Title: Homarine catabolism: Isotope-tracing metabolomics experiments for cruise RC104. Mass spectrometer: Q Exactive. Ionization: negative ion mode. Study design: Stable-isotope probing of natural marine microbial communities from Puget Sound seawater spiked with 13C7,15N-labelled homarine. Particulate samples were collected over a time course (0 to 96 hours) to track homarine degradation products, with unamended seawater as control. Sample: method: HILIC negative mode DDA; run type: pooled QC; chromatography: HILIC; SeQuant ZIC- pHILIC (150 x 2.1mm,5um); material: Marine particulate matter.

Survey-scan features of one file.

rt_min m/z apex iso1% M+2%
3.75 63.9912 1.5e4 - -
3.75 156.9421 1.4e4 - -
3.78 145.0508 7.2e4 - -
3.78 111.0550 6.1e4 - -
3.78 136.0505 4.8e4 - -
3.78 134.0460 4.1e4 - -
3.78 133.0507 4.0e4 - -
3.78 65.9972 3.7e4 - -
3.78 212.0182 3.6e4 - -
3.78 138.9403 1.5e4 - -
3.78 127.0388 1.2e4 - -
3.80 93.0444 8.7e4 - -
3.82 289.0926 1.6e4 - -
3.82 61.0087 1.4e4 - -
3.84 61.0257 1.7e4 - -
3.84 294.1789 1.5e4 - -
3.89 312.0107 1.7e4 - -
3.94 61.1149 7.4e4 - -
3.94 118.0398 3.5e4 - -
3.94 159.0665 2.5e4 - -
3.94 212.1240 1.4e4 - -
3.94 221.0813 1.4e4 - -
3.95 187.1079 2.6e4 - -
3.98 133.0314 2.8e4 - -
3.98 337.3303 1.6e4 - -
3.98 182.9304 1.3e4 - -
4.00 122.0234 8.5e4 - -
4.00 61.0165 7.3e4 - -
4.00 211.2779 2.8e4 - -
4.02 63.9912 2.0e4 - -
4.05 141.0002 8.0e4 - -
4.05 61.0169 6.8e4 - -
4.05 213.0111 3.4e4 - -
4.05 117.0908 1.2e4 - -
4.05 212.0270 1.2e4 - -
4.07 121.0507 4.0e4 - -
4.07 473.2818 3.7e4 - -
4.07 157.0508 2.7e4 - -
4.09 212.0254 2.0e4 - -
4.09 131.0701 1.5e4 - -
4.12 144.0736 1.7e4 - -
4.12 153.0545 1.6e4 - -
4.12 357.0610 1.5e4 - -
4.14 212.1308 4.1e4 - -
4.16 167.9306 4.6e4 - -
4.16 95.9747 3.8e4 - -
4.16 93.0445 3.3e4 - -
4.16 103.0387 2.8e4 - -
4.16 112.9702 1.4e4 - -
4.16 235.9531 1.2e4 - -
4.18 145.0508 8.8e4 - -
4.18 120.0554 8.4e4 - -
4.18 61.1149 8.2e4 - -
4.18 82.0285 8.0e4 - -
4.18 65.0132 8.0e4 - -
4.18 105.0444 7.8e4 - -
4.18 136.0504 6.9e4 - -
4.18 123.0551 6.6e4 - -
4.18 111.0550 6.1e4 - -
4.18 111.0187 5.2e4 - -
4.18 121.0506 5.0e4 - -
4.18 150.0662 4.7e4 - -
4.18 134.0347 4.7e4 - -
4.18 163.0615 4.4e4 - -
4.18 171.0667 4.4e4 - -
4.18 131.0351 4.2e4 - -
4.18 118.0398 4.2e4 - -
4.18 130.0398 4.2e4 - -
4.18 68.0128 4.1e4 - -
4.18 95.0237 4.1e4 - -
4.18 211.2789 4.0e4 - -
4.18 147.0664 4.0e4 - -
4.18 107.0237 3.9e4 - -
4.18 133.0506 3.7e4 - -
4.18 124.0504 3.6e4 - -
4.18 148.0505 3.6e4 - -
4.18 138.0660 3.6e4 - -
4.18 159.0666 3.5e4 - -
4.18 157.0509 3.5e4 - -
4.18 96.0553 3.4e4 - -
4.18 65.9972 3.4e4 - -
4.18 66.0084 3.3e4 - -
4.18 122.0347 3.2e4 - -
4.18 186.0776 2.9e4 - -
4.18 114.0183 2.7e4 - -
4.18 108.0554 2.6e4 - -
4.18 135.0663 2.3e4 - -
4.18 162.0775 2.2e4 - -
4.18 146.0712 2.2e4 - -
4.18 121.0394 2.0e4 - -
4.18 116.9582 2.0e4 - -
4.18 144.0555 1.8e4 - -
4.18 169.9278 1.7e4 - -
4.20 110.0346 4.8e4 - -
4.20 97.0393 3.2e4 - -
4.20 134.0711 2.8e4 - -
4.20 159.0288 1.9e4 - -
4.20 127.0500 1.7e4 - -
4.20 95.9843 1.3e4 - -
4.23 93.0332 9.5e4 - -
4.23 61.0181 6.2e4 - -
4.23 172.9569 4.3e4 - -
4.23 155.0008 3.3e4 - -
4.23 200.0017 1.4e4 - -
4.23 215.0670 1.3e4 - -
4.24 121.0282 4.0e4 - -
4.24 96.9835 2.5e4 - -
4.24 250.0364 1.6e4 - -
4.24 355.1870 1.4e4 - -
4.24 474.2852 1.4e4 - -
4.24 109.0646 1.3e4 - -
4.24 222.1571 1.3e4 - -
4.24 128.0341 1.3e4 - -
4.27 145.0505 2.0e4 - -
4.27 212.3615 1.3e4 - -
4.29 217.1186 2.7e4 - -
4.29 178.0261 1.8e4 - -
4.29 185.0114 1.8e4 - -
4.29 112.9842 1.8e4 - -
4.29 170.9958 1.2e4 - -
4.32 116.0421 1.5e4 - -
4.34 141.0001 6.5e4 - -
4.35 118.9407 2.2e4 - -
4.42 212.8741 5.1e4 - -
4.42 211.2789 4.9e4 - -
4.42 96.9342 1.8e4 - -
4.44 121.0282 3.2e4 - -
4.44 61.0029 1.6e4 - -
4.44 133.0506 1.6e4 - -
4.44 61.0034 1.3e4 - -
4.44 98.9545 1.2e4 - -
4.44 113.0231 1.2e4 - -
4.46 141.0002 7.9e4 - -
4.46 207.0876 2.0e4 - -
4.49 139.0058 3.1e4 - -
4.51 105.0445 7.4e4 - -
4.51 120.0554 7.3e4 - -
4.51 130.0398 5.4e4 - -
4.51 131.0350 5.0e4 - -
4.51 157.0508 4.4e4 - -
4.51 150.0661 3.6e4 - -
4.51 107.0237 3.6e4 - -
4.51 159.0666 3.2e4 - -
4.51 152.0375 2.4e4 - -
4.51 144.0555 2.1e4 - -
4.51 146.0712 1.9e4 - -
4.51 119.0602 1.6e4 - -
4.51 149.0454 1.5e4 - -
4.51 207.9442 1.4e4 - -
4.53 145.0508 8.4e4 - -
4.53 133.0507 5.2e4 - -
4.53 148.0504 5.1e4 - -
4.53 134.0347 4.8e4 - -
4.53 121.0506 4.7e4 - -
4.53 163.0615 4.0e4 - -
4.53 171.0665 4.0e4 - -
4.53 147.0664 3.6e4 - -
4.53 186.0775 3.5e4 - -
4.53 122.0347 3.2e4 - -
4.53 96.0554 3.1e4 - -
4.53 135.0664 2.3e4 - -
4.53 121.0394 2.0e4 - -
4.53 90.0084 2.0e4 - -
4.53 61.0138 1.8e4 - -
4.53 113.0343 1.4e4 - -
4.53 133.0395 1.2e4 - -
4.55 207.0881 2.7e4 - -
4.55 61.0043 1.4e4 - -
4.58 61.0165 9.4e4 - -
4.60 61.0360 4.5e4 - -
4.60 95.0237 3.5e4 - -
4.60 65.9972 3.3e4 - -
4.60 108.0190 2.9e4 - -
4.60 134.0712 2.6e4 - -
4.60 117.0544 1.5e4 - -
4.60 160.9532 1.4e4 - -
4.62 98.9477 8.5e4 - -
4.62 95.9747 3.9e4 - -
4.62 160.0141 1.5e4 - -
4.64 61.1149 8.6e4 - -
4.64 74.9924 4.3e4 - -
4.64 108.9951 1.6e4 - -
4.66 92.0240 9.0e4 - -
4.66 82.0285 8.8e4 - -
4.66 145.0508 8.7e4 - -
4.66 120.0554 7.7e4 - -
4.66 111.0551 5.8e4 - -
4.66 212.8739 4.7e4 - -
4.66 211.2791 4.5e4 - -
4.66 138.0660 4.2e4 - -
4.66 108.0554 2.9e4 - -
4.66 93.0081 2.5e4 - -
4.66 100.0390 2.4e4 - -
4.66 211.7861 1.5e4 - -
4.66 161.0822 1.5e4 - -
4.68 61.1150 7.7e4 - -
4.68 123.0187 1.2e4 - -
4.71 246.9293 1.8e4 - -
4.71 154.9463 1.8e4 - -
4.77 141.0002 7.8e4 - -
4.77 125.0344 2.2e4 - -
4.77 94.0284 1.6e4 - -
4.79 474.2852 1.5e4 - -
4.79 127.0502 1.2e4 - -
4.84 212.0251 1.9e4 - -
4.84 171.1017 1.4e4 - -
4.88 207.0882 1.6e4 - -
4.90 61.9980 3.7e4 - -
4.90 212.8760 1.3e4 - -
4.93 74.0234 1.6e4 - -
4.93 160.9532 1.4e4 - -
4.93 91.0387 1.3e4 - -
4.95 211.9115 3.1e4 - -
4.97 96.9761 8.2e4 - -
4.97 136.0504 5.0e4 - -
4.97 175.0616 2.3e4 - -
4.97 149.0456 1.8e4 - -
4.97 110.0428 1.6e4 - -
4.97 76.9867 1.5e4 - -
4.97 122.0234 1.2e4 - -
4.97 360.7143 1.2e4 - -
4.99 207.0657 5.1e4 - -
4.99 61.0141 1.8e4 - -
4.99 94.9851 1.4e4 - -
4.99 211.0663 1.3e4 - -
5.02 180.0706 2.2e4 - -
5.02 136.0464 1.5e4 - -
5.02 294.1788 1.5e4 - -
5.02 329.0848 1.4e4 - -
5.04 235.9530 2.4e4 - -
5.04 236.1242 1.5e4 - -
5.06 145.0508 8.9e4 - -
5.06 107.0430 7.3e4 - -
5.06 61.0171 5.8e4 - -
5.06 130.0398 5.7e4 - -
5.06 131.0350 5.3e4 - -
5.06 118.0398 5.2e4 - -
5.06 171.0666 4.8e4 - -
5.06 157.0509 4.3e4 - -
5.06 147.0664 4.0e4 - -
5.06 162.0662 2.9e4 - -
5.06 207.9443 2.8e4 - -
5.06 94.9124 1.9e4 - -
5.06 128.0340 1.7e4 - -
5.06 123.0187 1.6e4 - -
5.06 162.0775 1.4e4 - -
5.06 297.1526 1.3e4 - -
5.08 61.9980 2.9e4 - -
5.08 292.9225 1.7e4 - -
5.08 61.0026 1.3e4 - -
5.10 65.0132 8.2e4 - -
5.10 110.0346 4.6e4 - -
5.10 68.0128 4.5e4 - -
5.10 129.0181 4.5e4 - -
5.10 113.0343 1.7e4 - -
5.10 61.9613 1.4e4 - -
5.10 61.0040 1.4e4 - -
5.10 148.9690 1.2e4 - -
5.12 101.9795 3.6e4 - -
5.12 135.0430 3.1e4 - -
5.12 401.8982 2.3e4 - -
5.12 156.9953 1.7e4 - -
5.12 211.8819 1.5e4 - -
5.12 115.0055 1.4e4 - -
5.15 84.0077 6.5e4 - -
5.15 248.8931 3.3e4 - -
5.15 245.8944 2.2e4 - -
5.15 131.0701 1.5e4 - -
5.15 210.9456 1.3e4 - -
5.17 197.0420 6.1e4 - -
5.17 88.0390 4.6e4 - -
5.17 135.0493 4.4e4 - -
5.17 243.8988 4.2e4 - -
5.17 231.9428 3.4e4 - -
5.17 316.9207 2.8e4 - -
5.19 133.0506 4.3e4 - -
5.19 241.8985 2.8e4 - -
5.19 132.0191 1.2e4 - -
5.21 61.9838 6.6e4 - -
5.21 186.9575 2.4e4 - -
5.21 124.9827 1.8e4 - -
5.21 164.9629 1.6e4 - -
5.23 61.1149 9.8e4 - -
5.23 61.0165 7.7e4 - -
5.25 211.9527 3.2e4 - -
5.25 273.0759 1.8e4 - -
5.27 74.9924 4.3e4 - -
5.27 212.0171 3.8e4 - -
5.27 161.9126 1.5e4 - -
5.27 61.0120 1.2e4 - -
5.29 211.9113 4.0e4 - -
5.29 252.9297 2.6e4 - -
5.29 215.8368 2.1e4 - -
5.31 212.2361 3.1e4 - -
5.31 61.9612 1.9e4 - -
5.31 213.0111 1.8e4 - -
5.33 76.9867 1.5e4 - -
5.33 101.0343 1.2e4 - -
5.35 71.0125 7.2e4 - -
5.35 61.0256 2.0e4 - -
5.38 212.3622 1.3e4 - -
5.40 61.0142 2.3e4 - -
5.42 61.1150 7.9e4 - -
5.42 103.9189 1.4e4 - -
5.47 160.9532 1.4e4 - -
5.47 159.8858 1.3e4 - -
5.49 124.9827 1.2e4 - -
5.51 167.9516 2.6e4 - -
5.53 95.9747 4.0e4 - -
5.53 212.0181 3.6e4 - -
5.55 251.0315 1.7e4 - -
5.55 62.1133 1.3e4 - -
5.55 62.0125 1.2e4 - -
5.57 61.1149 9.2e4 - -
5.57 188.0919 1.6e4 - -
5.57 131.0701 1.6e4 - -
5.59 80.0104 7.8e4 - -
5.62 297.1526 1.5e4 - -
5.71 107.0431 5.3e4 - -
5.71 133.0507 3.1e4 - -
5.71 171.0665 2.9e4 - -
5.71 162.0662 2.0e4 - -
5.73 164.0342 1.5e4 - -
5.77 211.2788 5.7e4 - -
5.77 212.8740 5.5e4 - -
5.77 211.0663 1.2e4 - -
5.81 265.1572 1.3e4 - -
5.81 160.9532 1.2e4 - -
5.84 118.0397 3.6e4 - -
5.84 131.0350 2.6e4 - -
5.84 96.0077 1.9e4 - -
5.86 149.0597 1.4e4 - -
5.86 61.0048 1.3e4 - -
5.88 96.9761 8.2e4 - -
5.88 111.0550 3.9e4 - -
5.88 136.0504 3.7e4 - -
5.88 121.0507 2.8e4 - -
5.88 96.0553 2.7e4 - -
5.91 152.0376 2.3e4 - -
5.91 82.0478 1.7e4 - -
5.95 212.1322 3.4e4 - -
5.98 61.0043 1.5e4 - -
5.98 211.0664 1.4e4 - -
6.00 65.0132 6.4e4 - -
6.00 136.0504 4.5e4 - -
6.00 68.0128 4.3e4 - -
6.00 133.0508 4.2e4 - -
6.00 108.0190 2.7e4 - -
6.00 123.0187 1.8e4 - -
6.02 211.2787 3.7e4 - -
6.07 91.0387 9.0e4 - -
6.07 172.0064 6.6e4 - -
6.07 61.0364 2.3e4 - -
6.07 212.0257 1.5e4 - -
6.09 212.0184 3.0e4 - -
6.09 355.1871 2.0e4 - -
6.11 143.0564 3.1e4 - -
6.11 61.9979 2.4e4 - -
6.11 143.0627 2.2e4 - -
6.13 92.0492 3.8e4 - -
6.13 94.0285 1.4e4 - -
6.13 115.0055 1.3e4 - -
6.16 179.9574 1.7e4 - -
6.16 171.1016 1.6e4 - -
6.20 224.0455 1.6e4 - -
6.20 337.3304 1.5e4 - -
6.23 147.0664 2.0e4 - -
6.25 145.0508 7.3e4 - -
6.25 61.0169 4.5e4 - -
6.25 130.0398 4.1e4 - -
6.25 131.0351 3.9e4 - -
6.25 138.0184 2.9e4 - -
6.25 160.9483 2.5e4 - -
6.25 216.0248 1.8e4 - -
6.25 61.0257 1.4e4 - -
6.25 161.0821 1.4e4 - -
6.29 61.1149 8.8e4 - -
6.29 211.2788 4.3e4 - -
6.29 265.0440 1.5e4 - -
6.29 157.0859 1.4e4 - -
6.31 306.0576 8.4e4 - -
6.31 79.9560 2.0e4 - -
6.31 134.8636 1.6e4 - -
6.31 339.0498 1.3e4 - -
6.33 212.0178 3.5e4 - -
6.33 96.9752 2.9e4 - -
6.33 138.9403 1.3e4 - -
6.35 158.9553 1.6e4 - -
6.38 61.0360 4.2e4 - -
6.38 103.0136 2.3e4 - -
6.40 212.0260 1.5e4 - -
6.40 74.0234 1.4e4 - -
6.40 307.0609 1.3e4 - -
6.42 134.9721 1.2e4 - -
6.42 328.0449 1.2e4 - -
6.45 165.0740 1.5e4 - -
6.45 61.0033 1.5e4 - -
6.49 61.0008 8.7e4 - -
6.51 172.9569 3.0e4 - -
6.51 172.1209 1.7e4 - -
